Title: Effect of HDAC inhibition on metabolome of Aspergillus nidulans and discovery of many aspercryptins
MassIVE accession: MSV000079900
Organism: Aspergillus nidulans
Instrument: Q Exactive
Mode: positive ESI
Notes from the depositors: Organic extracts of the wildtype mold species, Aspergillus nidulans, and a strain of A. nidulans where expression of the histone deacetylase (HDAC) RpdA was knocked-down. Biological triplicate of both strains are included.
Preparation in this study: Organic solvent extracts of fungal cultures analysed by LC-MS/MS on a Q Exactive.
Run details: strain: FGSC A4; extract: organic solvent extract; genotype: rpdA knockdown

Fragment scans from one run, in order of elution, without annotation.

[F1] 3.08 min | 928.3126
928.3121 (100), 644.1761 (1), 378.9007 (2), 363.0621 (1), 362.9269 (2), 258.8993 (3), 242.9255 (7), 226.9515 (6), 221.0423 (2), 205.0683 (11), 174.9382 (2), 158.9641 (2), 122.9247 (6), 90.9772 (2)

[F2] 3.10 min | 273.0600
227.0500 (16), 205.0681 (100), 90.9771 (5)

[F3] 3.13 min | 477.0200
431.0989 (9), 295.0381 (16), 295.0244 (5), 227.0501 (45), 226.9514 (100), 205.0683 (11), 158.9641 (48), 90.9772 (22)

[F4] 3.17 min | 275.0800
258.1362 (12), 206.0717 (6), 159.0277 (100)

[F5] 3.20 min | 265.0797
265.0791 (100), 223.0663 (6), 222.9901 (3), 205.0558 (5), 197.0397 (22), 196.8779 (4), 194.0813 (3), 177.0911 (12), 150.0775 (7), 149.0429 (9), 149.0322 (71), 142.9482 (7), 139.0366 (7), 128.9537 (3)

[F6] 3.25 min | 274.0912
274.0910 (100), 258.1364 (2), 227.0502 (6), 206.0717 (5), 205.0684 (39), 159.0278 (26), 158.0438 (3)

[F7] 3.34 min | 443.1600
261.0844 (100), 205.0682 (29), 201.0522 (35), 83.0222 (6)

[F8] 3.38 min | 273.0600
227.0501 (17), 205.0682 (100)

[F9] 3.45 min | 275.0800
258.1363 (10), 159.0278 (100)

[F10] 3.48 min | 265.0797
265.0791 (100), 223.0662 (4), 222.9899 (4), 205.0682 (16), 197.0396 (12), 196.8778 (17), 180.9039 (7), 177.0910 (26), 158.9962 (3), 150.0774 (6), 149.0322 (77), 142.9481 (64), 139.0366 (7), 82.9455 (18)

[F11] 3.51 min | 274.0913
274.0910 (100), 258.1362 (2), 227.0502 (5), 206.0717 (3), 205.0683 (30), 185.0573 (1), 159.0278 (29), 158.0438 (3)

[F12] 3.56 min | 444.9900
359.0283 (36), 262.9068 (53), 244.8963 (35), 205.0683 (14), 167.0555 (8), 164.9300 (100), 142.9481 (9), 100.0761 (20), 91.0579 (11), 80.9485 (8)

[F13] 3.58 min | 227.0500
227.0502 (78), 180.9040 (4), 164.9301 (32), 158.9641 (15), 143.0080 (5), 142.9481 (8), 131.0081 (4), 119.0082 (6), 104.9927 (6), 90.9771 (100)

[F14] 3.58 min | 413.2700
413.2663 (100), 301.1411 (29), 265.8815 (4), 261.0847 (15), 232.9174 (6), 227.0502 (4), 205.0683 (5), 201.0523 (6), 189.0159 (5), 180.9040 (11), 171.0053 (5), 164.9302 (25), 123.9410 (10), 107.9672 (5)

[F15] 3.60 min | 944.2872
944.2867 (100), 221.0424 (11), 206.0719 (4), 205.0684 (45), 139.9148 (5)

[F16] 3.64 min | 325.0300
205.0683 (23), 203.0527 (5), 145.0471 (16), 142.9481 (100)

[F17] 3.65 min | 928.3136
928.3121 (100), 457.1022 (2), 404.8479 (2), 221.0422 (7), 206.0717 (3), 205.0683 (36), 203.0526 (2), 175.0579 (4), 139.9149 (4)

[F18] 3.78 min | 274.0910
274.0910 (100), 258.1363 (10), 231.9429 (2), 229.9275 (4), 213.9323 (2), 185.0574 (5), 159.0278 (54), 158.0438 (4), 151.0389 (2), 150.0550 (3)

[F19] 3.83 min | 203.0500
203.0525 (100), 157.0496 (36), 133.0496 (11), 129.0184 (6), 105.0186 (4)

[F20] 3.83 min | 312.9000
164.9300 (47), 149.0233 (50), 91.0547 (100)

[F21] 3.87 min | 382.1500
382.1528 (21), 284.8899 (42), 266.8794 (39), 262.9068 (9), 244.8963 (7), 203.0526 (6), 198.8759 (4), 164.9303 (75), 164.9208 (18), 142.9481 (11), 136.0618 (100)

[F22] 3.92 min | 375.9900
272.9907 (18), 260.8704 (7), 229.0009 (18), 215.9930 (33), 206.0717 (9), 205.0683 (100), 185.9587 (29), 180.9039 (25), 180.8945 (21), 172.9509 (10), 171.9430 (7), 160.9508 (8), 149.0135 (10), 107.9671 (27)

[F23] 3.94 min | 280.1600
150.0265 (12), 149.0232 (100), 57.0706 (11)

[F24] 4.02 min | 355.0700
355.0697 (28), 285.0096 (17), 253.0068 (29), 252.0127 (10), 251.0087 (100), 207.0189 (11), 205.0683 (12), 181.0399 (8), 163.0293 (10), 136.9961 (15), 134.9979 (52), 123.9820 (16), 91.0579 (21), 76.0764 (30)

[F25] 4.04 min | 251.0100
178.0988 (4), 177.0546 (6), 163.0753 (8), 162.0989 (8), 161.0961 (5), 152.0468 (19), 149.0233 (19), 136.0617 (100), 120.0572 (23), 59.0499 (5)

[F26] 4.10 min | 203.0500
203.0526 (44), 157.0496 (100), 133.0496 (30), 129.0184 (16), 105.0186 (11)

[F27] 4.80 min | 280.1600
150.0266 (12), 149.0232 (100), 57.0706 (12)

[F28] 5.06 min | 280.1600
150.0266 (12), 149.0233 (100), 57.0706 (11)

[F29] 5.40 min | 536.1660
415.0366 (23), 359.0286 (12), 344.9762 (9), 300.0610 (6), 299.0616 (100), 281.0506 (12), 239.0949 (8), 223.0638 (4), 167.0555 (23), 149.0449 (8), 91.0578 (5)

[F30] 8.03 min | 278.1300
158.0528 (11), 157.0495 (100), 149.0233 (52), 57.0707 (6)

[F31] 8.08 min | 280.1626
150.0266 (12), 149.0233 (100), 57.0707 (10)

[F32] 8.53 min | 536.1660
415.0368 (22), 359.0286 (16), 344.9763 (10), 300.0626 (9), 299.0617 (100), 281.0513 (12), 239.0950 (9), 167.0556 (25), 149.0450 (8), 91.0579 (6)

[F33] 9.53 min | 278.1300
158.0529 (11), 157.0495 (100), 149.0233 (67), 57.0707 (7)

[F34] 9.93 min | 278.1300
158.0528 (11), 157.0495 (100), 149.0233 (63), 133.0496 (4), 57.0707 (6)

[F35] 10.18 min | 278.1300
158.0528 (11), 157.0495 (100), 149.0233 (66), 57.0707 (6)

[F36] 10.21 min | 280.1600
150.0266 (12), 149.0232 (100), 57.0707 (11)

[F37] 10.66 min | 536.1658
415.0367 (24), 359.0288 (13), 344.9765 (7), 300.0617 (6), 299.0617 (100), 281.0512 (11), 239.0948 (11), 223.0637 (7), 167.0556 (25), 149.0449 (10), 91.0579 (6)

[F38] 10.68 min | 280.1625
150.0267 (12), 149.0233 (100), 57.0707 (12)

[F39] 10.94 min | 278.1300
158.0528 (11), 157.0495 (100), 149.0233 (53), 133.0496 (4), 57.0707 (6)

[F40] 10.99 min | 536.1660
415.0368 (27), 359.0280 (11), 344.9763 (10), 300.0614 (7), 299.0616 (100), 281.0508 (11), 239.0946 (12), 223.0629 (6), 167.0555 (23), 149.0451 (11), 91.0580 (5)

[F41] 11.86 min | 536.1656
415.0366 (24), 359.0283 (12), 344.9761 (9), 300.0623 (5), 299.0616 (100), 281.0507 (12), 239.0952 (10), 223.0635 (5), 167.0554 (25), 149.0448 (9), 91.0580 (4)

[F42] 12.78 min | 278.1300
158.0528 (11), 157.0495 (100), 149.0233 (64), 57.0707 (7)

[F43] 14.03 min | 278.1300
158.0529 (11), 157.0495 (100), 149.0233 (61), 57.0707 (6)

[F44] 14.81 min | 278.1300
203.0913 (4), 158.0528 (11), 157.0495 (100), 149.0233 (50), 57.0707 (5)

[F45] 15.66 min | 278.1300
158.0528 (11), 157.0495 (100), 149.0233 (59), 57.0707 (6)

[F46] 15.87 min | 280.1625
150.0266 (12), 149.0233 (100), 57.0707 (11)

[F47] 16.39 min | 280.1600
150.0265 (11), 149.0232 (100), 57.0706 (11)

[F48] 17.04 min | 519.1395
415.0367 (14), 359.0283 (14), 344.9764 (19), 300.0615 (6), 299.0616 (100), 281.0508 (12), 239.0951 (9), 223.0638 (6), 167.0555 (32), 149.0449 (13), 91.0579 (14)

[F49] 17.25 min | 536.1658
415.0370 (24), 359.0287 (12), 344.9765 (10), 300.0618 (6), 299.0617 (100), 281.0508 (12), 239.0950 (12), 223.0630 (5), 167.0555 (29), 149.0451 (10), 91.0579 (6)

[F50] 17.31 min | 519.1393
415.0368 (15), 359.0285 (13), 344.9764 (20), 300.0614 (4), 299.0616 (100), 281.0509 (10), 239.0951 (10), 223.0636 (5), 167.0555 (34), 149.0449 (12), 91.0579 (13)

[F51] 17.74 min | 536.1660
415.0367 (26), 359.0287 (11), 344.9769 (8), 300.0624 (5), 299.0617 (100), 281.0514 (10), 239.0950 (10), 223.0634 (5), 167.0555 (27), 149.0449 (10), 91.0580 (4)

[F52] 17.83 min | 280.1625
150.0265 (12), 149.0232 (100), 57.0706 (12)

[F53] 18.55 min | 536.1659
415.0365 (21), 359.0281 (13), 344.9757 (7), 300.0616 (7), 299.0615 (100), 281.0505 (10), 239.0948 (8), 223.0633 (6), 167.0555 (20), 149.0448 (8), 91.0578 (5)

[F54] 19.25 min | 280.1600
150.0266 (12), 149.0233 (100), 57.0707 (11)

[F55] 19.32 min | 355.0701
355.0698 (100), 309.2266 (6), 308.8994 (7), 303.0201 (30), 285.0096 (66), 268.9777 (12), 205.0685 (17), 199.0729 (11), 187.0601 (6), 157.0493 (6), 103.0758 (35), 91.0579 (75), 73.0475 (17), 59.0500 (8)

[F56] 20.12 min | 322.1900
203.0914 (52), 191.0849 (5), 171.1380 (5), 157.0496 (100), 149.0233 (32), 111.1171 (5), 89.0603 (4)

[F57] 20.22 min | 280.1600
150.0266 (12), 149.0233 (100), 57.0707 (12)

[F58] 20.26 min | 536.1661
415.0366 (24), 359.0283 (13), 344.9764 (9), 300.0618 (6), 299.0616 (100), 281.0509 (11), 239.0949 (10), 223.0634 (6), 167.0555 (28), 149.0450 (9), 91.0578 (5)

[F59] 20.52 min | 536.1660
415.0367 (21), 359.0284 (12), 344.9768 (10), 300.0623 (6), 299.0618 (100), 281.0511 (11), 239.0950 (8), 223.0636 (6), 167.0556 (26), 149.0449 (9), 91.0580 (5)

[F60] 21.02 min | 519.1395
415.0367 (14), 359.0284 (15), 344.9763 (20), 300.0615 (6), 299.0616 (100), 281.0509 (11), 239.0950 (9), 223.0638 (5), 167.0555 (35), 149.0449 (11), 91.0580 (12)
